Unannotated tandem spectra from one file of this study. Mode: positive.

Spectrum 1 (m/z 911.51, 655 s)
{901.245|34; 895.207|23; 894.430|97; 893.343|65; 892.306|100; 888.430|20; 881.948|19; 880.362|19; 875.477|14; 874.330|16; 868.563|16; 867.424|35; 853.495|22; 852.299|20; 851.349|23; 850.414|14; 847.908|15; 840.469|14; 831.245|25; 822.448|41; 820.774|14; 813.520|25; 812.671|21; 805.294|15; 799.489|18; 797.430|26; 791.308|41; 782.574|14; 773.398|20; 690.409|20; 669.212|19; 662.372|13; 586.258|31; 571.181|15; 570.252|15; 569.280|17}

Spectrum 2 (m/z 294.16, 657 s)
{288.178|8; 286.954|22; 278.231|9; 277.180|27; 276.118|100; 275.138|77; 271.835|5; 270.886|15; 266.325|4; 265.048|7; 264.031|5; 262.859|3; 259.097|5; 257.243|7; 251.204|7; 250.066|3; 249.223|12; 248.271|19; 247.116|47; 235.030|4; 234.201|14; 233.102|4; 231.264|5; 226.240|4; 221.119|4; 219.028|4; 211.844|6; 205.249|5; 204.117|3; 182.963|6; 182.140|4; 177.056|4; 157.087|4; 147.082|4; 129.087|7; 118.064|3}

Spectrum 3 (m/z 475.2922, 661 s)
{470.270|5; 468.898|4; 467.992|29; 467.277|19; 465.241|3; 460.233|8; 459.223|28; 458.284|42; 441.322|4; 440.373|5; 433.328|8; 432.247|6; 431.284|3; 418.766|4; 416.235|4; 415.296|6; 387.215|7; 386.243|4; 361.348|4; 357.388|4; 356.356|9; 348.208|5; 347.217|3; 330.278|3; 314.244|3; 263.239|4; 262.255|4; 248.158|4; 243.213|10; 242.298|7; 236.129|23; 235.065|93; 234.092|100; 221.040|3; 189.129|6; 188.060|9}

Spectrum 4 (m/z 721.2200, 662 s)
{711.674|25; 710.677|47; 704.353|24; 703.364|100; 702.394|99; 701.341|61; 689.744|14; 685.379|20; 678.157|25; 677.192|27; 676.337|25; 675.430|23; 674.490|13; 666.172|11; 662.151|13; 658.407|15; 657.223|11; 646.384|14; 641.492|16; 632.097|12; 630.980|14; 607.395|23; 606.588|21; 605.494|11; 604.436|15; 599.418|11; 593.322|14; 592.357|11; 575.393|15; 573.413|17; 557.212|11; 549.338|13; 533.360|16; 527.044|14; 439.420|17; 407.166|12}

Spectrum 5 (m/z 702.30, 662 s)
{693.015|19; 691.970|48; 689.080|11; 686.341|9; 685.379|21; 684.239|100; 683.207|88; 679.107|9; 672.266|10; 665.320|14; 658.339|11; 657.331|22; 656.380|10; 640.870|11; 639.289|10; 627.598|10; 612.162|20; 611.032|13; 588.449|12; 587.509|19; 586.491|38; 585.443|14; 581.303|11; 574.235|10; 573.244|15; 572.372|16; 571.267|10; 570.209|11; 554.332|11; 551.322|10; 541.572|9; 531.473|9; 498.368|31; 459.374|9; 443.298|9; 328.299|11}

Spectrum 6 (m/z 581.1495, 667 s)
{573.021|8; 572.272|9; 571.367|31; 570.338|4; 568.932|5; 565.307|4; 564.138|9; 563.133|28; 562.187|20; 555.540|4; 554.507|5; 539.531|4; 537.367|4; 536.339|5; 535.291|7; 522.301|4; 515.411|5; 512.026|3; 505.487|3; 499.600|5; 469.401|3; 467.349|4; 466.413|5; 461.076|4; 453.280|5; 452.343|4; 451.450|6; 450.354|4; 419.324|4; 418.358|4; 415.254|7; 408.857|3; 386.174|3; 301.259|4; 239.090|100; 220.930|6}

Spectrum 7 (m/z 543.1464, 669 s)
{537.496|12; 536.514|36; 535.458|73; 534.707|21; 530.633|9; 529.345|11; 528.332|34; 527.236|100; 526.194|63; 524.030|10; 518.483|11; 510.420|12; 508.279|9; 506.873|10; 501.331|14; 500.210|10; 499.154|24; 498.051|16; 487.577|12; 484.829|9; 457.169|10; 455.168|12; 447.252|9; 431.142|18; 430.129|9; 428.424|12; 425.316|11; 424.351|21; 417.274|15; 416.253|15; 412.217|11; 398.221|11; 397.185|12; 383.308|11; 382.252|10; 365.259|10}

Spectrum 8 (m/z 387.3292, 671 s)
{379.811|7; 379.069|11; 377.976|22; 377.200|19; 371.296|6; 370.162|43; 369.230|50; 368.283|100; 352.300|7; 351.242|12; 350.269|6; 344.219|7; 342.320|10; 337.054|11; 329.778|8; 328.312|9; 326.260|5; 315.039|5; 312.894|6; 296.112|5; 288.264|8; 286.314|5; 275.180|5; 274.255|6; 272.186|6; 260.296|13; 257.198|8; 251.015|9; 242.246|7; 241.109|5; 240.234|6; 239.253|9; 215.201|5; 175.174|5; 147.066|7; 129.115|11}

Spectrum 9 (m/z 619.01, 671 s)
{609.946|23; 609.052|69; 606.639|10; 602.270|23; 601.295|93; 600.364|100; 599.682|14; 583.215|18; 582.291|11; 575.481|30; 574.278|26; 570.277|12; 561.181|22; 560.224|76; 559.326|68; 558.240|21; 557.180|11; 552.179|15; 547.161|10; 545.378|11; 529.060|12; 521.554|15; 520.269|12; 505.355|17; 504.366|17; 503.404|26; 501.372|10; 498.071|13; 490.312|10; 487.252|11; 483.278|11; 472.346|17; 456.462|20; 454.370|15; 446.513|12; 395.113|10}

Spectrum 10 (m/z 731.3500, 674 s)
{721.460|33; 720.681|32; 715.408|31; 714.404|79; 713.391|100; 712.458|90; 696.391|23; 688.311|29; 687.400|26; 673.438|18; 672.362|19; 671.380|38; 670.406|22; 641.239|22; 633.255|16; 626.371|18; 617.415|18; 616.334|26; 612.490|16; 610.197|18; 604.690|16; 601.370|27; 599.322|27; 598.570|17; 589.613|17; 585.524|16; 569.235|53; 560.671|18; 536.441|19; 509.242|50; 503.763|19; 483.232|17; 407.298|19; 390.247|16; 389.427|20; 347.154|21}

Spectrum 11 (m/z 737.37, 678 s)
{728.139|28; 727.159|33; 720.320|24; 719.323|77; 718.362|100; 714.690|8; 709.667|12; 706.305|12; 701.449|15; 700.344|11; 693.227|21; 692.344|13; 683.574|9; 675.374|14; 663.681|8; 662.526|14; 647.283|12; 637.415|8; 623.383|13; 622.263|16; 621.392|16; 620.687|11; 619.314|8; 617.151|9; 608.357|22; 607.275|13; 606.410|9; 603.534|10; 589.552|14; 574.372|11; 542.006|9; 526.907|8; 508.350|7; 482.738|13; 455.442|9; 423.107|10}

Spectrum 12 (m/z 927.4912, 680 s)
{919.157|14; 913.209|12; 912.360|40; 911.305|100; 910.394|59; 909.619|40; 899.472|10; 893.344|12; 892.526|11; 889.501|10; 886.259|10; 885.395|16; 884.346|12; 869.201|11; 867.819|9; 866.553|11; 853.270|10; 839.355|13; 823.406|14; 815.514|13; 814.267|13; 812.566|12; 806.360|15; 805.459|10; 766.387|12; 758.200|18; 735.179|9; 734.293|13; 677.151|24; 596.386|20; 586.255|17; 534.181|11; 533.224|53; 515.172|11; 514.168|13; 513.287|10}

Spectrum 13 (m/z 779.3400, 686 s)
{770.532|11; 769.640|26; 766.093|9; 763.327|14; 762.308|46; 761.345|74; 760.350|67; 750.189|12; 748.870|16; 743.432|15; 742.468|11; 737.535|9; 736.327|32; 735.334|41; 734.229|10; 733.157|14; 719.003|10; 718.130|11; 705.226|23; 698.436|8; 687.133|8; 681.607|21; 665.306|9; 664.367|10; 662.403|8; 661.131|9; 651.319|16; 649.427|9; 638.373|11; 637.438|26; 607.165|15; 584.235|9; 534.436|8; 526.948|12; 437.392|100; 436.510|17}

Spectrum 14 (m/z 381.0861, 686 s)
{376.967|26; 375.798|13; 374.845|24; 374.091|71; 373.022|43; 370.354|11; 368.454|10; 366.150|38; 365.213|100; 364.192|63; 359.336|11; 355.189|12; 354.146|10; 348.297|11; 347.298|9; 340.321|9; 339.114|26; 338.155|20; 337.089|8; 335.772|9; 322.360|14; 320.318|8; 319.290|11; 308.132|13; 294.307|8; 270.929|8; 270.100|20; 269.131|12; 268.253|9; 255.213|11; 251.228|16; 229.246|8; 227.173|11; 211.236|20; 172.948|14; 129.033|9}

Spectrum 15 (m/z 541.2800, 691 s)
{534.285|9; 532.976|14; 532.078|52; 531.046|45; 528.758|11; 525.526|10; 524.450|30; 523.356|82; 522.339|64; 518.700|9; 513.936|11; 505.435|9; 504.481|9; 498.433|10; 497.318|11; 496.254|16; 483.522|9; 467.925|10; 459.400|7; 450.351|9; 440.391|7; 428.409|7; 427.460|11; 426.520|21; 425.182|7; 422.287|11; 421.211|100; 420.491|10; 413.327|7; 412.319|15; 411.320|8; 380.423|7; 379.437|10; 378.431|8; 368.221|8; 272.092|13}

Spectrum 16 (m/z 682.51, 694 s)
{673.431|14; 672.593|40; 671.900|26; 667.223|7; 666.136|8; 665.237|30; 664.308|47; 663.272|100; 659.132|10; 651.194|13; 646.524|9; 645.151|13; 638.330|16; 637.178|20; 622.221|10; 619.830|12; 602.268|9; 599.990|11; 599.146|9; 592.297|10; 590.863|8; 582.434|9; 573.152|9; 568.197|11; 567.188|10; 566.206|7; 561.044|10; 554.466|8; 553.215|17; 552.240|17; 527.085|8; 521.117|7; 518.783|12; 500.315|7; 487.146|8; 453.207|9}

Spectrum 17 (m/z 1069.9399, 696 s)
{1053.332|24; 1052.218|84; 1051.329|100; 1050.305|69; 1047.709|17; 1043.566|16; 1042.344|18; 1041.657|19; 1037.665|24; 1033.465|15; 1032.518|34; 1027.340|15; 1019.662|16; 1017.238|17; 1011.789|15; 1007.366|16; 999.898|18; 997.171|15; 996.300|24; 993.288|35; 979.396|34; 953.633|16; 949.620|24; 922.470|22; 906.682|19; 897.188|17; 892.268|15; 867.291|15; 853.250|63; 852.331|90; 851.373|43; 837.703|15; 835.291|18; 806.621|15; 754.176|32; 753.191|19}

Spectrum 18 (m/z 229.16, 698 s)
{213.182|3; 212.153|10; 211.124|32; 210.098|3; 184.134|4; 183.118|8; 169.162|7; 159.114|2; 116.017|100; 114.155|2; 70.065|14}

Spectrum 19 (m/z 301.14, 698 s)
{292.850|27; 292.155|11; 285.272|12; 284.172|49; 283.162|100; 282.136|45; 273.183|9; 272.140|12; 271.105|7; 265.092|7; 258.150|5; 257.163|10; 256.092|13; 254.782|28; 242.215|6; 241.142|12; 240.124|8; 238.052|8; 228.186|10; 227.226|7; 225.100|7; 222.922|7; 212.186|6; 211.181|14; 205.114|17; 202.924|14; 199.170|6; 187.181|6; 186.125|10; 185.158|6; 183.136|6; 169.161|6; 166.143|6; 158.130|6; 129.128|8; 116.155|6}

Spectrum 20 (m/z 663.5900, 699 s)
{654.566|40; 653.483|59; 647.227|11; 646.313|35; 645.303|78; 644.308|100; 640.816|13; 635.677|12; 632.130|12; 627.336|13; 626.533|10; 625.769|10; 620.645|10; 619.358|21; 618.194|13; 605.182|10; 603.025|13; 597.159|10; 596.305|10; 573.094|10; 565.517|12; 549.457|10; 548.311|14; 535.402|9; 534.185|11; 533.249|9; 532.194|9; 529.453|11; 527.119|18; 517.297|10; 497.359|11; 468.201|11; 434.338|14; 395.293|11; 377.385|27; 363.098|9}

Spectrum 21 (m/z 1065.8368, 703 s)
{1051.378|4; 1050.423|12; 1049.537|26; 1048.490|21; 1038.141|5; 1033.287|5; 1031.294|3; 1030.321|6; 1028.221|5; 1024.539|3; 1023.619|4; 1022.420|5; 1008.396|3; 1007.282|4; 1005.463|4; 961.455|4; 953.518|3; 947.192|4; 937.451|3; 936.537|3; 935.498|3; 930.937|3; 905.402|4; 873.174|5; 872.414|3; 867.218|4; 852.198|19; 851.234|100; 754.392|3; 753.237|19; 742.814|4; 710.833|4; 652.622|4; 651.332|4; 607.142|4; 591.259|8}

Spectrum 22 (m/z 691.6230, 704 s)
{684.563|12; 683.565|15; 682.819|12; 680.708|10; 677.389|6; 676.346|40; 675.361|54; 674.362|100; 662.770|7; 658.321|6; 657.281|9; 656.396|11; 651.068|7; 649.222|7; 648.390|7; 632.356|8; 579.358|9; 561.168|7; 551.650|8; 530.123|7; 529.329|6; 528.355|6; 512.276|8; 499.201|11; 498.263|20; 497.536|7; 411.303|8; 410.325|32; 409.283|31; 395.332|11; 393.479|17; 392.337|98; 391.307|76; 378.424|11; 373.375|15; 350.103|12}

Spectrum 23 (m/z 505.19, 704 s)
{498.931|10; 496.853|10; 495.992|64; 495.143|64; 493.009|12; 492.301|10; 488.380|14; 487.265|86; 486.233|100; 482.790|10; 469.288|11; 468.347|16; 461.238|17; 460.386|16; 459.408|14; 458.268|11; 447.409|11; 429.223|12; 415.200|12; 406.206|11; 391.252|16; 389.271|17; 387.269|22; 385.444|11; 383.190|10; 375.253|10; 374.179|10; 373.227|11; 365.141|12; 357.197|12; 288.164|12; 280.121|12; 278.109|14; 271.117|14; 263.220|21; 236.151|11}

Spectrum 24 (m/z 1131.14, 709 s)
{1115.412|30; 1114.670|18; 1114.014|22; 1113.234|100; 1112.328|79; 1111.398|28; 1100.256|30; 1093.314|23; 1088.599|24; 1086.679|27; 1083.932|19; 1077.842|23; 1071.234|41; 1069.853|15; 1061.623|15; 1050.343|21; 1049.037|30; 1033.636|20; 1029.277|18; 1022.790|18; 1014.292|19; 1013.293|60; 1011.089|16; 1001.310|14; 992.286|30; 960.048|18; 949.339|18; 936.528|36; 903.012|17; 865.999|15; 838.023|19; 835.020|17; 807.020|57; 766.711|17; 759.294|14; 635.433|17}

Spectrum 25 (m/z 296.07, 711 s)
{288.094|12; 287.216|15; 286.341|49; 285.099|7; 279.107|27; 278.137|70; 277.093|100; 273.940|11; 273.075|6; 267.325|5; 266.308|6; 260.109|13; 259.174|19; 252.088|10; 251.101|17; 250.160|21; 249.201|35; 240.994|6; 236.924|95; 235.947|8; 235.001|11; 225.198|19; 222.785|8; 209.165|6; 207.076|10; 197.077|6; 195.049|6; 183.025|6; 181.999|30; 166.080|6; 164.958|7; 164.054|41; 148.105|12; 136.034|42; 108.006|6; 86.021|12}

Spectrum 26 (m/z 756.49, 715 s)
{747.733|12; 746.601|22; 740.440|13; 739.297|63; 738.330|91; 737.366|61; 726.373|9; 725.490|10; 721.520|9; 720.419|20; 719.279|10; 716.133|9; 713.392|29; 712.359|30; 711.337|23; 709.888|12; 697.381|9; 693.369|8; 690.768|9; 689.830|9; 684.220|13; 665.375|12; 641.398|9; 640.397|13; 638.366|9; 636.195|8; 628.441|12; 627.366|14; 624.327|10; 615.629|100; 614.720|13; 610.419|9; 594.294|9; 562.167|13; 512.394|10; 347.427|11}

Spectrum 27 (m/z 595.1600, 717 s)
{586.070|46; 585.097|50; 578.131|20; 577.334|55; 576.306|100; 572.742|13; 571.584|12; 568.231|11; 566.327|10; 564.135|9; 558.322|8; 551.254|14; 550.245|10; 549.288|8; 544.669|13; 537.416|8; 535.296|13; 532.774|16; 529.976|11; 528.466|8; 527.142|17; 520.487|9; 515.139|8; 513.006|9; 505.618|12; 497.332|8; 494.212|9; 490.557|11; 489.327|9; 481.360|10; 474.403|9; 466.156|15; 448.748|9; 434.247|10; 432.071|8; 365.006|8}

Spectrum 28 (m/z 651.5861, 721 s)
{636.402|4; 635.413|24; 634.358|100; 616.491|3; 397.308|5; 396.344|23; 395.383|16; 379.368|15; 378.358|67; 377.380|43; 371.328|2; 370.297|15; 369.339|11; 359.329|7; 353.302|7; 352.359|42; 351.282|40; 336.369|2; 335.327|3; 334.373|5; 333.397|5}

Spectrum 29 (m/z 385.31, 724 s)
{377.988|12; 377.336|8; 375.364|18; 369.233|7; 368.285|18; 367.287|100; 366.232|33; 349.196|6; 342.257|4; 340.027|7; 339.051|7; 338.159|4; 337.013|4; 324.291|8; 319.806|7; 315.669|3; 300.197|3; 295.887|4; 288.175|3; 287.175|8; 286.266|7; 272.242|6; 271.259|7; 269.201|5; 255.227|5; 253.193|5; 252.130|5; 251.164|7; 250.192|5; 237.097|5; 225.210|8; 223.143|4; 215.124|8; 175.111|4; 173.144|5; 156.068|4}

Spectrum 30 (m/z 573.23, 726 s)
{565.116|10; 563.976|30; 563.324|37; 557.697|10; 556.216|29; 555.247|100; 554.297|80; 538.448|11; 537.320|10; 536.129|14; 530.337|9; 529.285|20; 528.180|19; 527.127|32; 526.478|10; 513.384|11; 512.192|10; 508.142|14; 506.854|9; 497.281|10; 483.116|9; 473.233|10; 462.222|19; 460.233|11; 459.325|21; 458.202|15; 453.167|10; 445.436|9; 444.382|9; 442.465|14; 426.340|16; 423.272|8; 410.367|10; 407.119|12; 346.312|12; 345.214|9}

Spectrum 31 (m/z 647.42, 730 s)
{638.090|50; 637.137|47; 630.442|23; 629.398|91; 628.257|100; 614.868|9; 611.222|17; 610.127|10; 604.219|9; 603.270|13; 602.284|18; 601.247|7; 589.807|13; 588.431|18; 586.422|8; 572.498|9; 564.849|12; 558.336|8; 556.879|12; 555.664|8; 547.372|8; 534.284|11; 533.374|23; 532.468|18; 531.537|28; 527.309|27; 518.405|8; 515.427|8; 513.161|8; 501.198|12; 500.320|9; 499.209|10; 484.217|13; 483.105|10; 482.185|10; 418.349|7}

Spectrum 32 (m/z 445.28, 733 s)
{437.008|9; 436.039|21; 435.163|11; 432.081|5; 429.195|11; 428.272|18; 427.276|34; 426.321|17; 415.190|4; 411.130|3; 410.236|5; 409.253|5; 402.259|4; 401.292|5; 400.097|4; 399.167|5; 388.697|3; 363.901|4; 363.243|3; 355.941|5; 355.184|4; 354.369|6; 329.343|3; 321.199|5; 312.187|3; 245.108|5; 231.215|4; 229.207|5; 226.268|8; 221.072|38; 220.108|28; 219.052|100; 217.220|5; 203.051|5; 175.163|3; 173.153|4}

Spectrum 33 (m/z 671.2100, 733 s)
{662.676|11; 661.644|32; 660.680|22; 658.577|9; 654.550|18; 653.320|42; 652.490|50; 651.689|27; 640.266|7; 639.292|8; 635.256|10; 627.337|15; 612.102|9; 599.316|7; 590.301|7; 588.930|32; 580.309|10; 579.603|14; 557.416|13; 555.361|11; 549.995|7; 542.343|9; 541.307|9; 539.375|9; 510.190|14; 509.148|100; 508.480|31; 507.600|34; 498.353|7; 442.234|8; 427.180|8; 426.309|10; 418.418|8; 417.664|12; 413.394|10; 347.165|33}

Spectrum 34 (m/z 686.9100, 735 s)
{678.137|27; 676.891|76; 670.331|22; 669.298|69; 668.217|100; 667.298|90; 663.409|11; 659.456|10; 657.327|10; 650.434|27; 649.266|12; 643.455|11; 642.354|16; 641.338|17; 640.384|15; 625.690|13; 614.497|12; 611.797|13; 596.421|12; 588.420|10; 572.370|15; 571.378|24; 570.097|14; 563.918|32; 557.302|12; 555.191|15; 553.476|11; 539.382|17; 525.272|13; 516.347|16; 515.249|88; 497.191|13; 434.319|55; 430.061|11; 353.205|28; 344.180|13}

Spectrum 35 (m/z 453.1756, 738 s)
{446.182|48; 444.360|38; 441.083|29; 439.271|31; 436.988|29; 436.201|44; 435.152|100; 434.047|76; 432.762|17; 431.368|17; 427.480|30; 426.785|27; 425.517|17; 417.128|18; 415.677|65; 408.482|27; 407.058|36; 398.921|19; 397.094|32; 395.792|24; 392.437|37; 382.202|35; 373.048|25; 372.145|29; 363.398|31; 354.190|24; 351.817|17; 337.292|16; 333.394|30; 309.325|17; 289.869|41; 280.072|25; 255.153|19; 227.208|19; 226.087|29; 182.147|17}

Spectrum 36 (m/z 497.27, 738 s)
{378.270|16; 377.287|100; 272.137|3; 264.189|3; 256.084|18}

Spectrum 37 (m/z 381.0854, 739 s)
{374.713|20; 373.804|12; 371.771|43; 371.121|37; 369.062|30; 363.299|97; 362.241|100; 359.377|13; 358.361|13; 350.682|10; 349.213|15; 345.333|41; 338.254|20; 335.058|17; 326.279|18; 324.278|32; 323.322|14; 322.058|17; 321.179|21; 320.335|17; 319.007|12; 316.010|11; 314.368|13; 298.139|11; 297.305|13; 296.174|21; 275.726|11; 270.200|10; 251.250|13; 249.208|10; 244.275|9; 236.057|11; 219.138|37; 215.019|9; 213.258|13; 199.121|12}

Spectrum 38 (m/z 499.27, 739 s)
{489.187|2; 481.333|2; 380.235|15; 379.255|100; 378.248|55; 377.246|18; 274.089|8; 258.154|5; 257.087|7; 256.082|7}

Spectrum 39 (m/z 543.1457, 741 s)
{535.761|24; 535.058|33; 534.006|43; 533.071|60; 530.491|20; 527.318|20; 526.246|35; 525.323|100; 524.309|67; 520.277|13; 498.404|19; 497.175|21; 485.285|19; 483.205|19; 478.177|17; 468.352|12; 453.201|15; 446.352|17; 445.432|16; 429.219|18; 428.292|17; 425.355|15; 424.406|13; 423.270|59; 422.344|43; 421.479|11; 415.313|20; 414.443|13; 412.207|11; 410.237|15; 381.140|14; 372.132|22; 371.251|11; 370.391|13; 366.078|13; 301.233|12}

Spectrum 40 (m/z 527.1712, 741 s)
{517.617|3; 516.747|3; 510.206|10; 509.220|39; 508.514|6; 468.300|10; 467.129|57; 437.140|2; 408.288|4; 407.233|13; 406.253|5; 366.226|15; 365.138|100; 355.295|2; 348.237|13; 347.158|98; 305.195|6; 203.048|3; 185.007|3}

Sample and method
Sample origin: Pseudomonas
Instrument: LTQ FT
Study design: Bacterial colonies of many Bacillus and Pseudomonas strains were analysed by nanoDESI MS/MS to build a molecular network of their metabolites. The design compares strains across two genera without treatments.
Sample: material: bacterial colony; method: nanoDESI LTQ FT
Study: MS/MS networking guided analysis of molecule and gene cluster families - Figure 1
Repository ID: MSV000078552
